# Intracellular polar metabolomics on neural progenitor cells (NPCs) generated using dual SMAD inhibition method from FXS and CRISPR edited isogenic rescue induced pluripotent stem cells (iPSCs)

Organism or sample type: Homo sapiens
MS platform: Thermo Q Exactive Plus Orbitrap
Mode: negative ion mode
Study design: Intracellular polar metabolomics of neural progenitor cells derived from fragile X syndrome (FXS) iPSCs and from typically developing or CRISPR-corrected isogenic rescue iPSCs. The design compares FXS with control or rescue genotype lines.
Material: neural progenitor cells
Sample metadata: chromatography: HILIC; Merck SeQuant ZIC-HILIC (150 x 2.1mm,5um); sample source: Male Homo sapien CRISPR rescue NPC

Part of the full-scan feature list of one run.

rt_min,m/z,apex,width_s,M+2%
7.41,92.024,1.2e6,14,-
7.41,163.061,1.2e6,11,-
7.41,148.051,1.1e6,16,-
7.41,157.051,1.1e6,16,-
7.41,91.029,1.1e6,13,-
7.41,134.035,1.1e6,16,-
7.41,122.035,1.1e6,10,-
7.41,136.050,9.7e5,16,-
7.41,130.040,9.7e5,19,-
7.41,90.008,8.9e5,16,-
7.41,171.067,8.8e5,16,-
7.44,96.968,2.1e6,9,-
7.44,164.839,1.3e6,21,-
7.46,162.841,1.3e6,21,-
7.49,217.048,3.9e7,17,33
7.49,181.071,1.0e7,14,-
7.51,285.046,4.5e6,13,4
7.51,284.049,1.2e6,13,-
7.53,129.892,1.1e6,11,-
7.56,130.888,9.9e6,16,42
7.56,96.968,3.7e6,16,-
7.56,98.966,1.3e6,21,-
7.58,128.891,9.0e6,16,-
7.58,106.040,5.4e6,13,-
7.58,92.927,2.2e6,17,-
7.60,302.066,2.4e6,17,-
7.63,364.889,9.6e5,11,53
7.63,290.088,1.2e6,11,-
7.63,292.892,9.4e5,11,-
7.65,232.924,7.0e6,14,-
7.65,134.046,6.8e6,9,-
7.65,176.056,6.5e6,7,-
7.65,286.912,5.5e6,14,-
7.65,158.045,3.3e6,9,-
7.65,288.909,2.4e6,14,-
7.65,94.924,1.7e6,17,-
7.65,310.902,1.2e6,13,-
7.65,258.921,1.1e6,13,-
7.65,233.924,1.1e6,13,-
7.65,330.919,9.4e5,14,40
